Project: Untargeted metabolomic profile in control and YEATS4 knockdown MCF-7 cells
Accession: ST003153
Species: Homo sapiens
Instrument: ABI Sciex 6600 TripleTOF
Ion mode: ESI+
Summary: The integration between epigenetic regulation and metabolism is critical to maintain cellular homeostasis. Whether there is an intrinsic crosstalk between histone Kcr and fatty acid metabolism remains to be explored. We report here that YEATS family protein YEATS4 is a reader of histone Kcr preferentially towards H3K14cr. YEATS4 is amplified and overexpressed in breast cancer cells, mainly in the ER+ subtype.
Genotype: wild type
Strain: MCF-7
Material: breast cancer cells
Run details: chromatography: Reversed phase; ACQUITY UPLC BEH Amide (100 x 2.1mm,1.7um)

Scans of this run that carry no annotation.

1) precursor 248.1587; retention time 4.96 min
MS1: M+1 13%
45.0582 (7), 59.0515 (14), 70.0658 (14), 84.0820 (14), 85.0280 (100), 87.0459 (20), 103.0428 (27), 110.0765 (14), 116.0746 (14), 205.9825 (14)

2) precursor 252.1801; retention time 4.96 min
56.9654 (50), 57.0715 (25), 59.0525 (25), 82.0277 (25), 85.0293 (25), 87.0498 (25), 99.0591 (50), 101.0623 (50), 224.9886 (50), 252.1816 (100)

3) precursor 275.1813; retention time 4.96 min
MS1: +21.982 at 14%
46.0694 (33), 67.0567 (33), 70.0681 (67), 71.0586 (33), 98.9738 (33), 102.0580 (33), 105.0771 (33), 188.1003 (100), 203.1524 (67), 275.1819 (67)

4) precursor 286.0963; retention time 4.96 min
67.0371 (33), 70.0681 (33), 122.0626 (33), 123.0723 (33), 136.0659 (33), 140.0670 (33), 149.0777 (100), 150.0608 (67), 152.0783 (100), 223.0870 (67)

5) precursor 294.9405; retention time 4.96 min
40.9643 (50), 45.0459 (100), 103.8762 (50), 120.0863 (100), 130.0360 (50), 136.9428 (100), 176.8776 (50), 178.8776 (100), 183.0043 (50), 196.8738 (50)

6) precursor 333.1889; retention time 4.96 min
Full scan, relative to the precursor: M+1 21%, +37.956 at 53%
86.0992 (100), 87.0577 (13), 98.9780 (13), 106.0532 (13), 108.0292 (13), 115.0503 (26), 124.0612 (13), 131.8258 (13), 136.0725 (13), 176.8926 (26)

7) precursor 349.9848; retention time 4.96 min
65.0431 (50), 86.1005 (50), 147.0785 (50), 150.0625 (50), 157.9732 (50), 176.8870 (100), 178.8795 (50), 191.9905 (100), 238.0485 (100), 245.2182 (50)

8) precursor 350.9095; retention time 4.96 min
67.0555 (100), 94.9333 (100), 136.9411 (100), 140.1669 (100), 212.8011 (100), 213.0205 (86), 252.8427 (100), 270.9275 (100), 297.2491 (100), 303.0560 (100)

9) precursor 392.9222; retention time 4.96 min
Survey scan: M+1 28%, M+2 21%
77.0326 (33), 99.9380 (33), 136.9493 (67), 178.8813 (33), 192.9947 (33), 202.0442 (33), 229.1371 (33), 294.1943 (33), 329.0291 (33), 376.2779 (100)

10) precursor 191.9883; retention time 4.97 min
43.9817 (43), 45.0025 (50), 46.9868 (43), 59.0515 (100), 96.0470 (100), 120.0539 (50), 134.0668 (100), 151.8912 (50), 152.0800 (50), 165.9531 (50)

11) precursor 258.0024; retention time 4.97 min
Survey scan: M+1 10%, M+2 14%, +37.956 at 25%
55.0564 (5), 73.0315 (5), 81.0354 (5), 86.0366 (5), 98.9794 (100), 99.9774 (5), 103.0399 (5), 104.1055 (5), 123.0489 (5), 166.0581 (5)

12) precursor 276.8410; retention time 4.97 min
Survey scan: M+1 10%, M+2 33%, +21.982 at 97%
94.9333 (5), 98.9808 (14), 103.0428 (5), 105.8984 (5), 157.0490 (10), 159.9258 (5), 176.8832 (100), 178.8813 (5), 184.0800 (5), 201.7766 (5)

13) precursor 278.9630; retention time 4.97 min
57.0704 (19), 149.0262 (100), 178.8794 (5), 201.0545 (20)

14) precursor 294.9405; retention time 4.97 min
44.9799 (25), 57.0704 (25), 74.0608 (25), 94.9292 (25), 100.0533 (25), 136.9444 (100), 149.0313 (75), 178.8794 (50), 196.8837 (50), 201.0506 (50)

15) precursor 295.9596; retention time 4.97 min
46.0637 (100), 59.0504 (50), 87.0603 (50), 104.1084 (50), 115.0609 (50), 122.8588 (50), 132.0728 (50), 149.0296 (100), 153.1060 (50), 178.8794 (100)

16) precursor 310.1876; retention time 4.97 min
70.0669 (10), 75.0583 (6), 122.0734 (48), 123.0770 (31), 170.0717 (73), 171.0721 (100), 180.0769 (10), 188.0771 (21), 189.0845 (38), 213.1313 (20)

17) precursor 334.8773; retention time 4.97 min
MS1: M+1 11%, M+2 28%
51.9918 (6), 81.0442 (6), 94.9333 (98), 100.0786 (6), 170.0699 (11), 171.0684 (23), 176.8795 (100), 178.8832 (11), 189.0845 (11), 236.8942 (11)

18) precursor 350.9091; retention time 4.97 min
48.0018 (16), 94.9319 (100), 136.9427 (33), 150.8934 (16), 176.8776 (33), 248.7209 (14), 250.8376 (14), 252.9298 (16), 255.9629 (14), 333.1307 (16)

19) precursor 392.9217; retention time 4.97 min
136.9444 (100), 176.8813 (40), 178.8775 (40), 180.8812 (20), 232.8858 (20), 248.1317 (17), 248.2446 (17), 253.0326 (17), 294.8406 (40), 376.2615 (60)

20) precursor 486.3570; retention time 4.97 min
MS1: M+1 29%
56.9028 (7), 86.0914 (7), 176.8571 (7), 231.1668 (7), 327.2902 (6), 348.3028 (7), 362.9072 (7), 415.7954 (7), 469.3372 (15), 486.3530 (100)

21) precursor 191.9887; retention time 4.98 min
41.0389 (86), 43.0703 (86), 48.0135 (86), 51.9887 (86), 56.0516 (100), 59.0882 (86), 59.9001 (86), 63.0256 (86), 119.0689 (100), 129.9254 (100)

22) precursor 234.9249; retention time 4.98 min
40.9616 (25), 83.0530 (25), 84.0421 (25), 101.0595 (25), 111.0444 (25), 112.0522 (25), 136.9493 (25), 151.0506 (25), 176.8888 (50), 178.8775 (100)

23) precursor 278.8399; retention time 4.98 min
57.0704 (14), 149.0296 (100), 176.8851 (5), 178.8775 (17), 201.0565 (15)

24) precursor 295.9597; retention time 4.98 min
40.9625 (40), 59.9850 (20), 67.8890 (20), 75.0754 (20), 81.0581 (20), 95.9658 (20), 149.0245 (100), 176.8757 (40), 178.8907 (40), 279.1124 (40)

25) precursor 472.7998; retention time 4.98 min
170.9085 (7), 173.9609 (7), 176.8813 (100), 178.8832 (7), 180.8906 (7), 212.8646 (7), 216.0670 (7), 236.9569 (7), 276.8256 (69), 374.8072 (27)

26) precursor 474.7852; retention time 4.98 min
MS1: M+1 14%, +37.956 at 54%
46.0379 (6), 62.9765 (6), 96.9264 (6), 176.8813 (100), 178.8813 (25), 276.8372 (25), 278.8331 (25), 314.7985 (74), 332.8025 (19), 376.8151 (13)

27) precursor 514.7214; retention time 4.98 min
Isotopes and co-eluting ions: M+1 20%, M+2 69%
136.1774 (14), 157.9573 (14), 160.9119 (14), 176.8832 (100), 178.8794 (41), 318.9061 (27), 334.8798 (41), 390.7762 (27), 416.7388 (27), 452.7202 (27)

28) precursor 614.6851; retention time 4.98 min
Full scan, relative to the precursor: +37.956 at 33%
80.8760 (15), 89.0172 (15), 176.8813 (100), 276.8957 (30), 314.8558 (30), 320.8994 (30), 446.7000 (30), 452.7142 (45), 454.7139 (60), 508.6895 (45)

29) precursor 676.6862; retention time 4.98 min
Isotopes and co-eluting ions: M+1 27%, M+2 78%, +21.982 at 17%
176.8907 (20), 178.8794 (20), 372.7721 (20), 452.7262 (27), 454.7259 (34), 470.7480 (14), 472.7351 (14), 508.6800 (100), 510.7107 (14), 552.7042 (20)

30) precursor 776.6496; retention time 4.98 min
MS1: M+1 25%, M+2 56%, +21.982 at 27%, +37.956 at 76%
176.8851 (21), 178.8813 (21), 213.9260 (21), 508.6832 (21), 510.6948 (42), 552.6943 (21), 590.6323 (100), 591.6539 (21), 592.6423 (21), 608.6614 (81)
